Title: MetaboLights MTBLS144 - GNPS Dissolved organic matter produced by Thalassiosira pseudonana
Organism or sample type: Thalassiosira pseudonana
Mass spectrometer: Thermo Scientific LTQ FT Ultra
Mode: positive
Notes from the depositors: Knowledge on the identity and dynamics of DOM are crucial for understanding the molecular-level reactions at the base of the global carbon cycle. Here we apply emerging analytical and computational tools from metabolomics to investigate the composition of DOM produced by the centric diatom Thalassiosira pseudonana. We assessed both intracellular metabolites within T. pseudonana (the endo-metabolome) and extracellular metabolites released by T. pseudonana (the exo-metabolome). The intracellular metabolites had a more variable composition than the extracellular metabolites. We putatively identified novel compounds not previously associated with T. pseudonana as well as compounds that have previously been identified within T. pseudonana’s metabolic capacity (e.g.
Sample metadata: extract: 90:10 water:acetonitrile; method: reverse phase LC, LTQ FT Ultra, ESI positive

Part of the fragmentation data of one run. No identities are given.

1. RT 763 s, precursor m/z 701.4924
377.3340	9
457.2598	18
458.2822	13
501.3788	8
518.4276	10
558.2089	13
574.4340	19
591.4193	25
592.5218	8
639.3491	16
640.3561	7
656.4581	11
657.4393	40
658.4951	16
665.3999	73
666.4472	22
683.3771	100
684.3880	16

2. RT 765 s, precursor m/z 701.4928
457.3192	23
474.3958	14
475.3003	14
501.2375	11
532.2429	11
541.3542	11
574.4118	22
591.4475	19
592.5128	12
639.4230	17
655.6199	13
656.4491	17
657.4742	37
658.4545	27
665.3585	74
666.3643	25
683.4002	100
684.3610	21

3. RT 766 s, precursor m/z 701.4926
457.2246	18
458.2219	10
474.3686	9
475.4267	8
532.2087	13
574.4435	15
591.3384	29
592.4919	8
640.3932	9
655.4022	11
656.5246	14
657.4086	52
658.5696	20
659.3698	11
665.3505	45
666.5454	25
683.3798	100
684.3901	14

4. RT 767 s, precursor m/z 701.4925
457.2853	27
474.3153	15
475.3126	9
518.1722	8
574.3841	19
591.4522	24
592.4058	8
617.3491	11
639.4653	16
641.2480	8
655.4616	17
656.3320	13
657.3761	47
658.3820	19
665.4442	56
666.4298	31
683.4390	100
684.3811	16

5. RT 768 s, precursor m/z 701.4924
419.2510	6
457.3247	23
474.4598	7
475.3952	9
540.3997	7
574.2392	10
591.3259	30
617.3809	8
654.9105	11
655.4994	13
656.4327	7
657.4341	52
658.4123	22
659.4512	7
665.3569	50
666.4306	23
683.4545	100
684.5368	25

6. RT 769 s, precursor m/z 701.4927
348.1797	12
419.3751	8
457.4787	11
458.2941	14
475.3475	15
518.3087	8
540.4571	9
574.4941	18
591.4543	35
592.3429	9
639.4077	12
655.7111	17
657.5227	59
658.4424	19
665.4617	55
666.4725	22
683.3474	100
684.3818	16

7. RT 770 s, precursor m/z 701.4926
457.2527	9
474.2875	5
475.2763	6
541.6372	4
591.3715	10
617.4356	6
639.4226	10
640.4001	7
655.1448	8
656.4708	6
657.4606	22
658.4973	12
659.6195	5
665.4548	19
666.4193	9
683.3982	37
684.4583	7
701.5005	100

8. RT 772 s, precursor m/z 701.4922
419.3200	11
457.2742	10
474.4398	10
475.3509	21
532.5414	11
574.3690	13
591.3994	29
602.5109	9
617.3408	9
639.4924	30
655.1809	21
657.4453	56
658.4648	22
659.3978	13
665.4024	67
666.6026	21
683.4286	100
684.4004	27

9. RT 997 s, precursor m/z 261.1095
105.0859	5
139.0635	44
140.1613	5
144.9548	7
178.1443	7
186.1552	6
203.2043	8
211.0070	7
212.9534	5
215.0662	16
215.9247	4
217.0719	7
219.0074	100
219.8463	73
225.0850	16
229.1455	5
232.9288	7
239.9347	10

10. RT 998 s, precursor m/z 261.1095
139.0774	75
140.1237	7
171.2228	10
202.0852	6
206.0715	12
210.1243	6
214.0524	14
215.0000	8
217.0669	11
217.9754	16
218.9450	78
219.8931	100
220.7585	17
225.1640	6
231.7509	31
232.7654	7
233.9172	12
239.8100	7

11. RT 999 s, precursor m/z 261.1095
139.0436	100
148.1265	4
174.1172	8
175.9069	4
188.2218	5
196.8715	7
199.2345	6
216.0710	20
216.9443	6
218.0036	18
218.9778	54
219.9091	50
220.9168	22
225.8478	8
227.9311	17
231.9389	29
232.8377	8
240.9052	5

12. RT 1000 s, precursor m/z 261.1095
139.0450	100
144.9992	5
197.8973	6
199.0699	6
204.2324	5
217.0821	10
218.9499	76
219.9687	57
220.8230	14
225.0900	6
228.7473	6
231.1035	6
232.0612	21

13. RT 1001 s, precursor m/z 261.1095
139.0367	66
140.0532	5
145.0172	5
189.1884	5
192.1613	5
214.1639	4
214.9079	4
217.9125	8
218.9140	100
219.7901	84
220.8904	17
230.2067	8
231.2160	6
232.0392	48

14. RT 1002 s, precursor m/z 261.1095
139.1262	64
163.0779	5
178.9114	5
180.1995	6
198.2171	5
201.1414	8
214.8482	6
215.9978	11
217.0650	6
218.0419	5
219.0200	100
219.8915	96
225.1517	9
230.2119	7
230.9003	10
231.9991	24

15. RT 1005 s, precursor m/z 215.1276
83.0805	6
101.0514	17
111.0549	99
128.9868	100
147.0495	16
172.9314	5
179.0933	18

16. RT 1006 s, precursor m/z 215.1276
83.0375	5
101.0891	19
111.0362	99
129.0000	100
146.9575	13
172.9043	6
179.0695	15

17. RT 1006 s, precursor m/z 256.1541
130.0923	9
135.0526	7
173.0712	6
178.0998	6
184.9792	6
192.9321	8
194.0473	15
195.1513	13
198.9527	10
201.1690	10
205.0969	7
212.8090	11
213.8666	54
214.9214	100
218.1022	8
219.0805	12
223.0632	5
229.1848	9

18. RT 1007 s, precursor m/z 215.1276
83.1119	7
101.0817	16
111.0543	100
128.9913	95
147.0004	13
172.9360	5
179.0541	17

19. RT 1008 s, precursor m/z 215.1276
83.0543	5
101.0784	16
111.0214	100
129.0278	95
146.9841	15
172.9739	5
179.0772	20

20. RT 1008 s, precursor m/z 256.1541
135.0789	8
155.9489	7
173.1171	7
175.0971	14
181.1853	7
185.1373	5
192.8641	7
194.0492	16
195.0930	17
199.1471	5
209.0590	10
210.0123	5
212.0027	10
212.9370	24
213.8411	45
214.9675	100
215.9631	8
225.8250	5

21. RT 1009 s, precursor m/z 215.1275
83.0942	6
101.0706	17
111.0389	98
129.0454	100
146.9650	15
172.9083	5
179.0715	18

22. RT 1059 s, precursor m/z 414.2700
170.9528	10
188.9853	16
301.0839	100
302.1245	16

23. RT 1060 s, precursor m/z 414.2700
170.9539	9
189.0210	15
301.1092	100
302.0671	18

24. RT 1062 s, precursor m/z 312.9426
269.0362	11
270.8928	19
271.7804	100

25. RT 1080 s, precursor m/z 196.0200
153.9877	61
154.8684	100
167.0109	4

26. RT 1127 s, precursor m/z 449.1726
225.1599	15
351.1570	5
385.2493	5
389.9393	18
403.0099	11
407.9857	100
409.0898	4

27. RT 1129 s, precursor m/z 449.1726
225.0959	5
390.0210	18
401.9136	4
403.0528	18
406.8393	11
407.9803	100

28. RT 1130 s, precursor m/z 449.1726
225.1429	7
389.9188	20
403.0267	22
403.9660	4
407.0497	23
407.9929	100

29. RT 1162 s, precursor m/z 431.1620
228.1507	5
328.0329	9
329.0470	23
334.0222	46
374.8283	100
382.8073	5
386.9204	7
388.9762	19
389.9275	80
395.1080	10
400.8482	6

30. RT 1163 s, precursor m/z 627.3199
220.9974	4
271.1001	5
277.0796	11
333.0759	100
350.8171	5
565.0687	77

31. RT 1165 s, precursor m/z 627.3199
220.9671	5
271.1276	4
276.9690	12
333.0063	100
350.7188	8
565.0598	82

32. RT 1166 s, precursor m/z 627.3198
202.9971	4
221.0299	5
271.1368	5
276.9844	11
333.0155	100
350.8138	7
565.1054	80

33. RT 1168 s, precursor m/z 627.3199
202.9354	4
221.0072	5
271.1392	4
277.0413	12
333.0212	100
350.7409	7
565.0814	77

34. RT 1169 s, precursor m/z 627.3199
221.0298	5
271.1469	4
277.0385	10
333.0721	100
350.8069	6
565.0474	76

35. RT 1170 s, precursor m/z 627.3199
220.9914	5
271.0995	5
277.0622	11
333.0371	100
350.9387	4
565.1284	72

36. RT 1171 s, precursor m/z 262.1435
146.0244	12
202.1001	38
203.1555	17
206.0828	100
207.0509	22
219.1033	9
219.8769	5
220.9903	6
232.0226	14
233.0910	5
246.1115	7

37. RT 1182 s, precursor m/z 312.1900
237.0300	100
238.0542	13
255.0737	20

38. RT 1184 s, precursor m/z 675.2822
309.0071	21
337.0540	23
365.0708	100
365.9960	20
460.9683	33
557.1759	14
560.0958	10
573.0895	15
583.1396	19
600.2305	13
601.0846	73
602.1215	24
611.2007	12
613.2159	12
619.1035	10
629.1731	55
630.2057	23
639.1117	12

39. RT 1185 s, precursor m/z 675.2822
309.0302	19
337.0963	21
365.0410	100
365.9937	19
460.9507	35
545.0391	9
557.1458	16
560.1591	9
573.0701	12
583.1683	16
601.0480	68
602.1628	20
611.2111	11
613.2197	12
619.0222	10
629.1897	59
630.2213	16
639.2253	12

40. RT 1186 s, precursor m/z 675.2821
309.0316	18
337.1252	21
365.0182	100
366.0088	21
461.0060	38
545.0953	12
557.2103	13
573.0454	14
583.1309	16
601.1211	81
602.1076	25
611.1996	11
613.2201	13
619.0457	13
628.2488	10
629.1723	56
630.2324	23
639.1655	13

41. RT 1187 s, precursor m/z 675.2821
309.0049	16
337.0550	20
364.1156	9
365.1031	100
366.0008	18
460.9788	31
557.2115	15
573.1381	15
583.0797	16
601.1143	73
602.1292	22
611.2300	13
613.2083	11
619.1268	9
628.2298	11
629.1868	55
630.1981	16
639.1434	10

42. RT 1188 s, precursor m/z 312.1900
237.0644	100
238.0696	13
255.0381	23

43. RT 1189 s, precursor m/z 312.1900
209.0861	4
237.0414	100
238.0579	14
255.0576	22

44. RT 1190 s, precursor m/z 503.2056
185.0453	9
275.0072	14
316.8684	66
317.8638	9
369.0501	100
460.8141	7
461.8039	6

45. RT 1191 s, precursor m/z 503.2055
185.0294	6
275.0538	8
316.8839	100
317.8362	12
369.0368	71
456.9828	5
460.8264	9
461.9382	8

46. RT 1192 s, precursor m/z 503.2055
316.9177	100
317.8417	14
369.0640	33
456.9925	6
460.8382	7
461.9091	6

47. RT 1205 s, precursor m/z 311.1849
191.0494	9
209.0671	38
237.0842	100
255.0488	25
265.1404	5

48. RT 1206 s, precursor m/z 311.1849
191.0722	8
209.0945	53
237.0862	100
255.0914	24
265.0590	4

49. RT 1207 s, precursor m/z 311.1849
149.0604	4
191.1562	6
209.0521	69
237.0644	100
255.0190	22
265.0760	7

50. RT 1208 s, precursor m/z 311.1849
191.0872	6
209.0811	73
236.9882	100
255.0482	20
265.0476	6

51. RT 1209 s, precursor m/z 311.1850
209.0888	72
237.0374	100
255.0459	23
265.1069	7
269.8406	4

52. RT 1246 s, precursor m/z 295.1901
139.1284	5
161.0443	5
175.1342	5
193.1013	7
203.1104	13
221.0556	100
239.0511	40
249.1303	11

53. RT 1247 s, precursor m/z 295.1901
139.1381	6
161.0555	5
175.1192	5
193.1370	7
203.0767	13
221.0706	100
239.0571	37
249.1156	11

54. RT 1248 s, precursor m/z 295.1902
139.1036	5
161.1087	5
175.0903	5
193.0438	6
203.0525	12
221.0358	100
239.0381	42
249.0868	9
267.0890	4

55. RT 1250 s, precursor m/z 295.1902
139.1242	5
161.0881	6
175.0685	5
193.1236	7
195.1685	6
203.0463	11
221.0606	100
239.0995	39
249.1311	9

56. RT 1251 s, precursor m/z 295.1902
139.0618	5
161.0435	5
175.1433	6
193.0878	7
195.1532	4
203.0701	12
221.0846	100
239.0464	38
249.1332	11

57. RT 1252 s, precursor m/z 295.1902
139.1256	5
161.1247	5
175.0669	5
193.0850	6
203.0693	11
221.0730	100
239.0758	37
249.1437	8
267.1485	4

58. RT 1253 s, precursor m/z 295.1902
139.1020	4
161.0751	5
175.1126	5
193.0902	5
203.0654	13
221.0323	100
239.1146	41
249.0621	10

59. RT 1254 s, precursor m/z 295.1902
139.0984	4
161.0878	5
174.9935	6
193.1053	6
203.0331	12
221.0602	100
239.0689	37
249.1397	9

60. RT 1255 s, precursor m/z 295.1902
139.0945	6
161.0998	5
175.0676	5
179.0495	4
193.1110	6
195.1421	4
203.0743	11
221.0906	100
239.0873	41
249.1268	9
267.0612	4
